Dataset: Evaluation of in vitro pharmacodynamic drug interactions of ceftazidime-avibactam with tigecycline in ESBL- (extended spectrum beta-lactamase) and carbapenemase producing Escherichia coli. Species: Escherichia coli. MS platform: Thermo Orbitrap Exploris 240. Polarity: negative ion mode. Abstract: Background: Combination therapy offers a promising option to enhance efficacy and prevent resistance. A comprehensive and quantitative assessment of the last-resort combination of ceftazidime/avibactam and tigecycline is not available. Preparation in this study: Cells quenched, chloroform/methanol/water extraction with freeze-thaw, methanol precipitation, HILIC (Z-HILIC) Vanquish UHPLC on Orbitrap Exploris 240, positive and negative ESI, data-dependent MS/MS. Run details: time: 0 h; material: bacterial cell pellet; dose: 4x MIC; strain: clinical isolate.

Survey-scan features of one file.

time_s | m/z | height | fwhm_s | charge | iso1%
46 | 240.0594 | 7.6e5 | 4 | - | -
46 | 461.2943 | 5.7e5 | 4 | - | -
46 | 191.1079 | 5.0e5 | 4 | - | -
46 | 303.2332 | 4.2e5 | 4 | - | -
46 | 337.2366 | 4.1e5 | 3 | - | -
46 | 393.2684 | 3.5e5 | 4 | - | -
46 | 63.8084 | 3.0e5 | 4 | - | -
46 | 405.2133 | 2.8e5 | 7 | - | -
46 | 595.5668 | 2.7e5 | 5 | - | -
46 | 70.8162 | 2.7e5 | 5 | - | -
46 | 347.2081 | 1.9e5 | 7 | - | -
46 | 343.2859 | 1.6e5 | 9 | - | -
46 | 118.9043 | 1.8e6 | 11 | - | -
46 | 539.5048 | 1.3e6 | 5 | 1 | 51
46 | 511.4733 | 1.2e6 | 4 | 1 | 36
46 | 537.4886 | 9.0e5 | 6 | 1 | 46
46 | 349.2056 | 6.9e5 | 6 | - | -
46 | 63.8088 | 6.5e5 | 4 | - | -
46 | 686.4201 | 4.3e5 | 5 | 1 | 47
46 | 310.1777 | 3.6e5 | 4 | - | -
46 | 323.1687 | 3.5e5 | 7 | - | -
46 | 343.2127 | 3.2e5 | 4 | - | -
46 | 459.2785 | 3.1e5 | 6 | - | -
46 | 361.2236 | 2.9e5 | 9 | - | -
46 | 183.0108 | 2.7e5 | 6 | - | -
46 | 287.1865 | 2.3e5 | 10 | - | -
46 | 331.2128 | 2.3e5 | 6 | - | -
46 | 441.2528 | 2.2e5 | 4 | - | -
46 | 266.0744 | 2.1e5 | 8 | - | -
46 | 433.2450 | 1.7e5 | 7 | - | -
47 | 509.4576 | 1.1e6 | 4 | 1 | 42
47 | 325.2751 | 6.6e5 | 4 | - | -
47 | 507.4420 | 3.2e5 | 3 | - | -
47 | 225.1133 | 3.2e5 | 9 | - | -
47 | 63.3049 | 3.1e5 | 4 | - | -
47 | 137.0245 | 3.0e5 | 3 | - | -
47 | 301.2385 | 2.5e5 | 4 | - | -
47 | 435.2247 | 2.2e5 | 9 | - | -
47 | 355.2858 | 2.0e5 | 6 | - | -
47 | 359.2444 | 1.9e5 | 6 | - | -
47 | 273.2073 | 1.8e5 | 4 | - | -
48 | 291.2000 | 2.0e6 | 5 | 1 | 18
48 | 355.3222 | 4.9e5 | 7 | - | -
48 | 761.5320 | 3.5e5 | 5 | - | -
48 | 233.0819 | 3.5e5 | 5 | - | -
48 | 195.0776 | 2.3e5 | 5 | - | -
48 | 333.1921 | 2.1e5 | 5 | - | -
48 | 373.1875 | 1.8e5 | 6 | - | -
48 | 251.2018 | 1.2e6 | 4 | - | -
48 | 295.2279 | 7.8e5 | 6 | - | -
48 | 771.5170 | 6.3e5 | 6 | 1 | 48
48 | 303.1814 | 3.2e5 | 7 | - | -
48 | 197.1184 | 3.1e5 | 6 | - | -
48 | 483.4422 | 3.0e5 | 4 | - | -
48 | 286.2024 | 1.9e5 | 4 | - | -
49 | 79.9438 | 1.4e6 | 3 | - | -
49 | 299.2591 | 1.1e6 | 5 | - | -
49 | 743.4863 | 6.6e5 | 6 | 1 | 53
49 | 283.2279 | 6.4e5 | 5 | - | -
49 | 120.9013 | 6.3e5 | 11 | - | -
49 | 759.5171 | 6.2e5 | 5 | 1 | 39
49 | 195.1391 | 6.0e5 | 5 | - | -
49 | 201.0138 | 4.7e5 | 4 | - | -
49 | 82.8345 | 4.6e5 | 7 | - | -
49 | 309.1533 | 3.4e5 | 4 | - | -
49 | 149.0609 | 3.0e5 | 3 | - | -
49 | 341.3063 | 2.9e5 | 6 | - | -
49 | 313.2750 | 2.7e5 | 7 | - | -
49 | 327.2543 | 2.7e5 | 2 | - | -
49 | 375.2029 | 2.7e5 | 6 | - | -
49 | 275.2228 | 2.5e5 | 9 | - | -
49 | 421.2450 | 2.5e5 | 7 | - | -
49 | 305.1969 | 2.0e5 | 4 | - | -
49 | 301.2020 | 1.9e5 | 7 | - | -
49 | 82.9459 | 1.9e5 | 5 | - | -
49 | 83.1699 | 1.7e5 | 7 | - | -
49 | 759.4811 | 1.4e5 | 4 | - | -
49 | 85.9490 | 1.4e5 | 4 | - | -
50 | 733.5019 | 1.8e6 | 6 | 1 | 48
50 | 239.1290 | 1.3e6 | 5 | 1 | 16
50 | 761.4965 | 1.1e6 | 6 | 1 | 50
50 | 211.1705 | 6.8e5 | 6 | - | -
50 | 83.0584 | 5.7e5 | 7 | - | -
50 | 80.0553 | 4.2e5 | 6 | - | -
50 | 733.4664 | 3.4e5 | 6 | - | -
50 | 223.1705 | 3.3e5 | 4 | - | -
50 | 249.1861 | 3.0e5 | 6 | - | -
50 | 776.5529 | 2.6e5 | 3 | - | -
50 | 707.4866 | 2.5e5 | 4 | - | -
50 | 139.0765 | 2.5e5 | 6 | - | -
50 | 148.9527 | 1.9e5 | 2 | - | -
50 | 277.1807 | 2.2e6 | 4 | 1 | 17
50 | 665.4395 | 1.4e6 | 6 | 1 | 46
50 | 763.5125 | 1.3e6 | 6 | 1 | 38
50 | 735.4811 | 1.1e6 | 5 | 1 | 48
50 | 789.5279 | 1.1e6 | 6 | 1 | 38
50 | 731.4860 | 6.3e5 | 5 | 1 | 42
50 | 663.4238 | 5.0e5 | 6 | 1 | 48
50 | 99.0452 | 4.6e5 | 4 | - | -
50 | 705.4705 | 4.3e5 | 5 | - | -
50 | 313.2387 | 3.1e5 | 9 | - | -
50 | 223.1341 | 2.6e5 | 11 | - | -
50 | 293.2123 | 2.4e5 | 4 | - | -
50 | 95.0503 | 2.3e5 | 3 | - | -
50 | 317.1970 | 2.3e5 | 7 | - | -
50 | 247.1916 | 2.1e5 | 4 | - | -
50 | 363.2393 | 1.9e5 | 6 | - | -
50 | 315.1452 | 1.8e5 | 4 | - | -
50 | 76.8292 | 1.1e5 | 4 | - | -
51 | 271.2279 | 2.0e6 | 4 | 1 | 15
51 | 255.1967 | 1.4e6 | 4 | 1 | 17
51 | 113.0609 | 9.9e5 | 5 | - | -
51 | 267.1967 | 4.5e5 | 6 | - | -
51 | 301.1657 | 3.9e5 | 9 | - | -
51 | 317.1606 | 3.8e5 | 4 | - | -
51 | 285.2436 | 3.3e5 | 3 | - | -
51 | 253.1811 | 3.1e5 | 5 | - | -
51 | 300.2626 | 2.8e5 | 4 | - | -
51 | 325.2385 | 2.8e5 | 5 | - | -
51 | 311.2228 | 2.6e5 | 4 | - | -
51 | 333.1557 | 2.6e5 | 3 | - | -
51 | 321.1919 | 2.4e5 | 6 | - | -
51 | 251.1290 | 2.4e5 | 5 | - | -
51 | 195.1028 | 2.1e5 | 3 | - | -
51 | 245.1396 | 2.1e5 | 4 | - | -
51 | 379.2341 | 2.0e5 | 6 | - | -
51 | 707.4499 | 1.9e5 | 5 | - | -
51 | 303.1450 | 1.8e5 | 3 | - | -
51 | 335.1709 | 1.8e5 | 2 | - | -
51 | 393.2134 | 1.7e5 | 3 | - | -
51 | 273.1344 | 1.7e5 | 4 | - | -
51 | 87.0088 | 1.3e5 | 5 | - | -
51 | 155.0715 | 1.4e6 | 4 | - | -
51 | 311.1865 | 1.4e6 | 3 | - | -
51 | 277.1446 | 7.8e5 | 3 | - | -
51 | 249.1497 | 6.8e5 | 4 | - | -
51 | 183.1391 | 6.1e5 | 4 | - | -
51 | 305.1607 | 5.4e5 | 4 | - | -
51 | 241.1083 | 5.1e5 | 3 | - | -
51 | 363.2030 | 5.0e5 | 4 | - | -
51 | 379.1978 | 4.1e5 | 4 | - | -
51 | 257.2124 | 3.9e5 | 4 | - | -
51 | 321.1557 | 3.6e5 | 4 | - | -
51 | 224.1658 | 3.5e5 | 3 | - | -
51 | 283.1915 | 3.3e5 | 3 | - | -
51 | 289.1657 | 2.7e5 | 5 | - | -
51 | 259.1551 | 2.7e5 | 7 | - | -
51 | 97.0659 | 2.7e5 | 6 | - | -
51 | 325.1664 | 2.6e5 | 3 | - | -
51 | 257.1395 | 2.4e5 | 6 | - | -
51 | 319.1762 | 2.0e5 | 4 | - | -
51 | 307.1552 | 1.6e5 | 3 | - | -
51 | 275.1502 | 1.6e5 | 3 | - | -
51 | 207.1392 | 1.5e5 | 3 | - | -
51 | 279.1603 | 1.3e5 | 3 | - | -
51 | 151.0401 | 1.2e5 | 4 | - | -
51 | 287.1502 | 9.9e4 | 7 | - | -
52 | 243.1967 | 9.5e5 | 3 | - | -
52 | 241.1811 | 9.0e5 | 3 | 1 | 23
52 | 76.4998 | 7.0e5 | 2 | - | -
52 | 236.1055 | 6.4e5 | 2 | - | -
52 | 269.1395 | 5.3e5 | 4 | - | -
52 | 227.1654 | 4.4e5 | 3 | - | -
52 | 236.0964 | 3.6e5 | 2 | - | -
52 | 315.2543 | 2.9e5 | 12 | - | -
52 | 229.1810 | 2.7e5 | 3 | - | -
52 | 740.5231 | 2.6e5 | 9 | - | -
52 | 169.0871 | 2.4e5 | 9 | - | -
52 | 227.1291 | 2.4e5 | 11 | - | -
52 | 297.1708 | 2.3e5 | 6 | - | -
52 | 329.1526 | 2.3e5 | 3 | - | -
52 | 298.0248 | 2.3e5 | 2 | - | -
52 | 229.1447 | 2.2e5 | 4 | - | -
52 | 347.1716 | 2.1e5 | 3 | - | -
52 | 279.0905 | 1.9e5 | 3 | - | -
52 | 111.0452 | 1.8e5 | 4 | - | -
52 | 243.1239 | 1.7e5 | 5 | - | -
52 | 391.1983 | 1.7e5 | 3 | - | -
52 | 233.1759 | 1.6e5 | 2 | - | -
52 | 121.0296 | 1.5e5 | 16 | - | -
52 | 287.2229 | 1.3e5 | 2 | - | -
52 | 261.1345 | 1.3e5 | 3 | - | -
52 | 345.2286 | 1.2e5 | 3 | - | -
52 | 251.0594 | 8.8e4 | 3 | - | -
52 | 523.2678 | 8.5e4 | 3 | - | -
53 | 169.1235 | 5.3e5 | 4 | - | -
53 | 155.1079 | 3.9e5 | 4 | - | -
53 | 215.1654 | 3.1e5 | 3 | - | -
53 | 449.2314 | 2.4e5 | 2 | - | -
53 | 271.1917 | 1.7e5 | 6 | - | -
53 | 281.1758 | 1.5e5 | 5 | - | -
53 | 255.1602 | 1.5e5 | 2 | - | -
53 | 469.3650 | 1.4e5 | 2 | - | -
53 | 269.1760 | 1.3e5 | 2 | - | -
53 | 266.0745 | 1.3e5 | 4 | - | -
53 | 267.0718 | 1.1e5 | 2 | - | -
53 | 211.0977 | 1.1e5 | 2 | - | -
53 | 237.1133 | 9.6e4 | 4 | - | -
53 | 509.2886 | 2.1e6 | 2 | 1 | 26
53 | 253.1447 | 2.1e6 | 3 | 1 | 17
